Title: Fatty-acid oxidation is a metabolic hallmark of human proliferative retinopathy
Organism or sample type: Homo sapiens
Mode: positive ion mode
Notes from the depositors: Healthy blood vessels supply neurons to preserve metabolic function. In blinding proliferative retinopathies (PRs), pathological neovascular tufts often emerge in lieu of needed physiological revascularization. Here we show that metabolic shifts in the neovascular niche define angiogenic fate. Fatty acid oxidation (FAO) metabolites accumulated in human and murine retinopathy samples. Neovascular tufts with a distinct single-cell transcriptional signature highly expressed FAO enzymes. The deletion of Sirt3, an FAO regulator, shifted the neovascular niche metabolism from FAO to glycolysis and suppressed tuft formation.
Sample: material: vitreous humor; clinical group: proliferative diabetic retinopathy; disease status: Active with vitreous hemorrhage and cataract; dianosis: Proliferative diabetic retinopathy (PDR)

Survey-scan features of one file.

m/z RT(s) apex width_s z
157.061 224 4.5e5 17 -
137.046 224 3.8e5 15 -
302.123 224 2.0e5 21 -
251.077 224 1.9e5 16 -
132.102 225 2.2e5 12 -
330.102 226 9.8e5 17 1
227.077 226 2.2e5 14 -
245.983 226 1.4e5 47 -
116.071 226 3.0e5 14 -
598.489 226 1.2e5 14 1
445.105 227 1.4e5 8 -
129.066 227 2.5e5 13 -
229.086 227 2.4e5 22 -
243.067 228 1.2e5 18 -
170.081 229 2.0e5 10 -
349.092 229 1.9e5 12 -
400.088 229 1.4e5 10 -
348.129 230 2.8e5 20 1
347.098 230 1.3e5 12 -
262.092 230 2.7e5 16 -
171.046 230 1.8e5 11 -
261.078 230 1.7e5 19 -
296.115 231 1.8e6 12 1
124.087 231 1.2e6 47 -
153.041 231 3.8e5 14 -
206.102 231 2.8e5 15 -
278.104 231 2.0e5 10 -
209.102 231 1.8e5 15 -
348.085 231 1.1e5 12 -
213.098 232 1.3e6 2 -
90.055 233 8.3e5 10 -
123.055 233 8.1e5 9 -
163.060 233 4.5e5 22 -
295.118 233 4.3e5 12 -
368.082 233 3.6e5 5 -
301.074 233 3.1e5 11 -
109.028 233 2.5e5 15 -
267.034 233 2.4e5 11 -
158.081 233 2.1e5 12 -
198.062 233 1.8e5 16 -
165.066 233 1.4e5 10 -
302.071 233 1.4e6 11 -
97.028 233 1.0e6 26 -
85.028 233 9.8e5 19 -
169.097 233 4.9e5 10 1
132.065 233 4.2e5 9 -
226.128 233 3.5e5 20 -
197.988 233 3.1e5 31 -
249.023 233 2.8e5 13 -
140.071 233 2.7e5 11 -
284.060 233 2.2e5 13 -
200.988 233 2.2e5 28 -
301.004 233 2.1e5 27 -
584.473 233 2.0e5 16 1
386.146 233 1.4e5 9 -
81.033 233 1.2e5 25 -
414.178 233 1.2e5 8 -
222.043 233 1.2e5 13 -
144.065 234 8.3e5 13 -
242.077 234 1.1e5 11 -
206.139 235 3.5e5 10 -
142.086 235 1.8e5 18 -
162.076 235 8.7e5 13 -
126.055 235 3.5e5 15 -
174.112 236 3.0e5 11 -
183.051 236 9.7e5 16 -
241.093 236 6.4e5 11 1
224.066 236 1.7e5 10 -
310.092 236 1.3e5 22 -
171.088 237 4.4e5 14 -
157.097 237 2.0e5 10 -
252.125 237 1.2e5 12 -
199.082 238 5.8e5 13 1
152.100 238 2.8e5 12 1
130.086 240 3.5e5 12 -
173.078 240 2.6e5 10 -
185.128 240 1.4e5 9 -
89.060 241 9.7e5 13 1
133.086 241 3.4e5 12 -
168.123 241 2.4e5 12 -
366.067 242 1.7e6 4 -
185.103 242 1.1e6 20 1
368.082 242 6.2e5 2 -
111.044 242 2.2e5 25 -
384.077 242 2.1e5 4 -
107.085 242 2.1e5 18 -
134.060 242 6.1e5 10 -
135.117 242 5.0e5 17 -
310.130 242 1.5e5 13 -
364.196 242 1.2e5 17 -
151.168 243 6.6e5 10 1
250.093 243 3.1e5 9 -
341.998 243 2.7e5 25 -
129.055 244 2.1e5 18 -
147.065 244 1.8e5 19 -
245.069 244 1.5e5 15 -
334.092 244 1.4e5 12 -
96.044 244 1.1e5 9 -
83.049 244 1.5e5 23 -
159.030 245 1.9e5 72 -
526.431 245 1.9e5 39 -
206.066 245 1.7e5 5 -
177.043 245 1.4e5 51 -
153.127 245 6.3e5 18 -
343.094 245 1.7e5 14 1
349.051 246 3.1e5 12 -
188.071 246 1.6e5 8 -
642.515 246 1.5e5 9 -
444.057 247 1.5e5 52 -
214.084 247 1.1e5 7 -
366.067 247 6.3e5 2 -
139.050 247 5.6e5 13 -
384.077 247 1.4e5 3 -
162.055 247 1.3e5 13 -
223.071 248 8.1e5 13 -
245.082 248 2.7e5 15 -
141.066 248 1.9e5 12 -
245.066 248 1.2e5 11 -
86.060 249 4.8e5 9 -
121.040 249 4.0e5 8 -
179.041 249 1.8e5 18 -
211.062 249 1.4e5 14 -
446.054 249 2.0e5 18 -
147.076 249 2.0e5 9 -
170.970 250 1.4e5 44 -
204.087 251 4.1e5 17 -
628.499 251 2.7e5 9 1
228.069 251 2.7e5 38 -
133.061 251 1.7e5 9 -
336.053 251 1.4e5 53 -
448.051 251 1.2e5 19 -
209.060 251 1.7e5 9 -
570.458 251 1.6e5 32 -
225.050 251 1.4e5 13 -
366.067 252 1.7e6 2 1
128.107 252 1.4e6 4 1
368.082 252 1.1e6 2 1
384.077 252 6.5e5 2 -
118.086 252 6.5e5 9 -
115.050 252 4.3e5 8 -
181.061 252 1.5e5 14 -
247.083 252 1.4e5 13 -
348.055 252 1.3e5 3 -
159.030 252 2.6e5 7 -
220.118 252 1.5e5 3 -
151.039 252 1.3e5 12 -
171.149 253 1.7e6 25 -
169.049 253 2.6e5 12 -
166.050 253 1.2e5 14 -
128.107 253 1.6e6 5 1
227.066 253 1.4e6 13 -
246.074 253 3.4e5 13 -
113.035 253 1.3e5 15 -
259.093 254 1.5e6 12 1
125.035 254 1.2e6 4 -
270.218 254 8.0e5 13 1
167.045 254 6.3e5 13 -
193.061 254 3.1e5 12 -
206.066 254 1.7e5 5 -
227.212 254 1.3e6 12 1
144.066 254 8.8e5 13 1
116.071 254 3.4e5 10 -
151.050 254 2.5e5 14 -
192.048 254 1.9e5 13 -
214.084 254 1.7e5 9 -
132.102 254 1.4e5 11 -
655.316 254 1.2e5 4 -
340.047 255 2.7e5 31 -
287.107 255 1.8e5 10 -
204.123 255 1.5e5 29 -
366.067 255 1.7e6 3 -
368.082 255 1.3e6 2 -
415.211 255 2.3e5 3 -
247.133 255 2.1e5 11 -
372.114 255 2.0e5 11 -
112.039 255 1.6e5 9 -
600.468 255 1.3e5 9 -
373.233 255 1.2e5 9 -
248.076 256 1.9e5 14 -
614.484 256 1.7e5 20 -
200.074 256 3.9e5 5 -
156.102 256 1.9e5 10 -
169.039 257 4.2e5 12 1
216.069 257 1.4e5 6 -
206.102 257 1.3e5 10 -
159.030 257 3.3e5 5 -
169.122 257 1.9e5 14 -
77.039 257 1.2e5 9 -
401.964 257 1.1e5 12 -
169.039 258 3.9e5 9 1
298.097 259 1.6e5 7 -
126.091 259 3.4e5 6 -
338.050 259 3.0e5 60 -
369.352 259 1.8e5 2 -
286.103 260 1.8e6 10 -
210.062 260 1.1e6 11 1
144.102 260 1.0e6 7 -
191.017 260 3.7e5 11 -
186.076 260 3.6e5 13 -
213.000 260 2.1e5 10 -
